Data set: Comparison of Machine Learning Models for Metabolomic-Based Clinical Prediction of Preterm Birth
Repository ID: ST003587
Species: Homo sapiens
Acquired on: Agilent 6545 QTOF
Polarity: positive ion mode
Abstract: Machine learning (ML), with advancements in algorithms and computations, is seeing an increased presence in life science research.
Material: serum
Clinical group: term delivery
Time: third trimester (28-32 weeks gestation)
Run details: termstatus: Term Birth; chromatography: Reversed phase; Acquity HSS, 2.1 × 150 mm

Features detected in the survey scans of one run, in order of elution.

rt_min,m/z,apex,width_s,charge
0.82,906.823,3.0e3,2,-
0.82,974.810,2.2e3,2,-
0.82,353.129,2.1e3,3,-
0.82,668.868,1.1e3,2,-
0.82,446.886,1.1e3,2,-
0.82,736.854,9.8e2,2,-
0.82,804.842,7.8e2,2,-
0.82,872.828,7.3e2,2,-
0.82,421.116,7.2e2,3,-
0.82,600.880,6.6e2,2,-
0.82,200.041,6.2e2,3,-
0.82,174.938,5.7e2,4,-
0.82,718.835,4.7e2,2,-
0.82,514.874,4.7e2,2,-
0.82,177.061,4.6e2,3,-
0.83,378.899,1.0e3,3,-
0.83,310.912,6.5e2,3,-
0.84,420.884,3.3e3,2,-
0.84,488.871,2.6e3,1,-
0.84,556.858,1.9e3,1,-
0.84,624.845,1.7e3,1,-
0.84,352.897,3.0e3,2,-
0.84,221.018,1.3e3,3,-
0.84,410.855,1.3e3,1,-
0.84,284.910,1.1e3,2,-
0.84,232.896,1.0e3,2,-
0.84,478.842,9.4e2,1,-
0.84,354.894,7.8e2,1,-
0.85,342.868,1.0e3,2,-
0.85,412.852,7.7e2,1,-
0.85,344.864,5.0e2,2,-
0.86,416.066,1.8e3,2,-
0.86,484.053,1.1e3,2,-
0.86,274.881,7.2e2,2,-
0.86,402.823,6.4e2,2,-
0.86,276.878,5.0e2,2,-
0.86,208.891,9.6e2,3,-
0.86,364.053,8.7e2,2,-
0.86,400.826,5.5e2,2,-
0.87,392.794,4.9e2,2,-
0.87,206.894,1.7e3,3,-
0.87,266.849,5.0e2,3,-
0.88,156.042,1.0e3,4,-
0.88,200.069,8.3e2,2,-
0.88,264.852,6.3e2,2,-
0.89,287.243,1.5e3,2,-
0.89,316.110,9.8e2,4,-
0.90,383.115,1.9e3,8,-
0.90,219.027,1.4e3,5,-
0.90,258.817,1.2e3,4,-
0.90,193.154,9.1e2,2,-
0.90,129.102,5.9e2,7,-
0.91,314.778,1.2e3,4,-
0.91,372.736,1.2e3,4,-
0.91,82.945,1.1e3,7,-
0.91,316.775,7.3e2,4,-
0.91,189.134,6.6e2,2,-
0.91,490.651,6.2e2,3,-
0.91,488.653,5.0e2,3,-
0.92,254.823,2.0e3,4,-
0.92,152.022,1.3e3,4,-
0.92,374.734,1.1e3,3,-
0.92,432.692,8.9e2,3,-
0.92,430.695,8.4e2,3,-
0.92,312.781,8.0e2,4,-
0.92,249.107,7.8e2,3,-
0.92,203.150,4.7e2,3,-
0.92,261.011,1.1e3,7,-
0.92,154.058,9.3e2,8,-
0.92,494.841,5.1e2,6,-
0.93,256.821,2.9e3,4,-
0.93,196.865,1.9e3,4,-
0.93,96.922,7.8e2,6,-
0.93,230.953,7.1e2,3,-
0.93,376.927,6.1e2,7,-
0.93,370.740,5.9e2,4,-
0.93,378.924,5.8e2,6,-
0.93,200.859,5.1e2,5,-
0.93,219.171,1.6e3,4,-
0.93,198.862,1.4e3,4,-
0.93,182.058,1.0e3,2,-
0.94,204.056,1.7e3,16,-
0.94,134.118,1.1e3,7,-
0.94,191.040,8.1e2,8,-
0.94,257.160,5.9e2,7,-
0.94,164.029,4.8e2,9,-
0.95,318.969,9.5e2,7,-
0.95,320.966,6.6e2,7,-
0.95,332.167,6.6e2,4,-
0.95,270.957,1.6e3,5,-
0.95,143.118,1.2e3,5,-
0.95,345.274,6.2e2,3,-
0.95,246.206,5.7e2,5,-
0.95,172.169,5.0e2,5,-
0.95,301.248,4.5e2,2,-
0.96,218.174,1.2e3,5,-
0.96,100.112,9.2e2,9,-
0.96,123.117,7.2e2,5,-
0.96,439.329,6.3e2,3,-
0.96,248.976,6.3e2,6,-
0.96,204.159,5.3e2,7,-
0.96,178.086,5.1e2,7,-
0.96,238.080,4.6e2,2,-
0.97,174.149,2.9e3,7,-
0.97,395.303,1.4e3,3,-
0.97,173.091,1.2e3,7,-
0.97,328.222,6.7e2,5,-
0.97,324.102,5.0e2,5,-
0.97,196.096,4.9e2,8,-
0.97,272.955,4.5e2,4,-
0.97,204.124,2.0e3,7,-
0.97,123.092,1.2e3,5,-
0.97,215.176,1.0e3,5,-
0.97,214.143,1.0e3,7,-
0.97,213.123,8.8e2,7,-
0.97,216.160,7.3e2,7,-
0.97,306.151,6.5e2,7,-
0.97,172.133,5.5e2,8,-
0.98,241.155,2.3e3,7,1
0.98,215.139,7.6e2,7,-
0.98,234.169,7.5e2,8,-
0.98,174.123,7.0e2,4,-
0.98,236.998,6.7e2,4,-
0.98,260.073,5.0e2,8,-
0.98,180.101,1.9e3,6,1
0.98,208.095,1.4e3,8,-
0.98,169.058,9.4e2,9,-
0.98,224.128,6.1e2,7,-
0.98,231.145,4.7e2,8,-
0.98,178.123,4.7e2,4,-
0.99,228.125,1.3e3,9,-
0.99,304.099,9.6e2,8,-
0.99,172.041,8.8e2,6,-
0.99,320.157,6.6e2,7,-
0.99,198.113,6.4e2,8,-
0.99,150.112,6.1e2,9,-
0.99,338.050,5.8e2,10,-
0.99,217.155,4.7e2,7,-
0.99,309.129,1.2e3,11,-
0.99,331.110,9.8e2,9,-
0.99,141.070,8.8e2,11,-
0.99,337.170,7.5e2,6,-
0.99,269.185,7.2e2,8,-
0.99,275.092,5.1e2,6,-
0.99,238.117,4.6e2,11,-
0.99,168.077,4.5e2,4,-
1.00,291.104,1.3e3,8,-
1.00,210.112,5.6e2,8,-
1.00,263.110,2.0e3,8,-
1.00,188.128,1.7e3,9,-
1.00,186.149,7.6e2,7,-
1.00,365.202,6.5e2,7,-
1.00,140.032,6.4e2,9,-
1.00,174.014,5.9e2,5,-
1.00,205.067,5.5e2,9,-
1.01,138.054,2.3e3,11,-
1.01,147.077,1.9e3,13,-
1.01,198.074,1.8e3,9,-
1.01,182.081,1.5e3,8,-
1.01,160.097,1.2e3,10,-
1.01,291.068,9.7e2,9,-
1.01,152.069,6.0e2,9,-
1.01,152.031,5.4e2,9,-
1.01,187.111,5.0e2,7,-
1.01,216.123,4.7e2,10,-
1.02,252.107,2.1e3,10,-
1.02,214.070,1.6e3,9,-
1.02,208.070,1.6e3,9,-
1.02,170.080,1.2e3,10,-
1.02,159.028,1.1e3,8,-
1.02,128.070,9.6e2,8,-
1.02,311.196,8.1e2,8,-
1.02,247.078,6.0e2,9,-
1.02,184.058,5.8e2,10,-
1.02,337.146,4.6e2,8,-
1.02,215.070,2.9e3,9,-
1.02,199.108,2.8e3,8,-
1.02,186.112,2.7e3,8,-
1.02,300.105,1.2e3,9,-
1.02,250.105,1.2e3,8,-
1.02,218.138,6.7e2,6,-
1.02,148.060,6.4e2,14,-
1.02,172.096,5.5e2,9,-
1.03,278.122,1.8e3,13,-
1.03,282.118,1.3e3,10,-
1.03,226.118,1.0e3,11,-
1.03,299.196,9.1e2,8,-
1.03,261.094,9.0e2,9,-
1.03,212.089,8.9e2,11,-
1.03,126.055,8.4e2,9,-
1.03,246.104,5.4e2,11,-
1.03,168.064,5.4e2,9,-
1.03,154.084,5.3e2,9,-
1.03,205.048,2.1e3,9,-
1.03,217.118,1.0e3,8,-
1.03,142.047,8.9e2,9,-
1.03,228.084,8.3e2,10,-
1.03,188.092,6.8e2,12,-
1.04,72.081,1.5e3,11,-
1.04,120.065,1.5e3,13,-
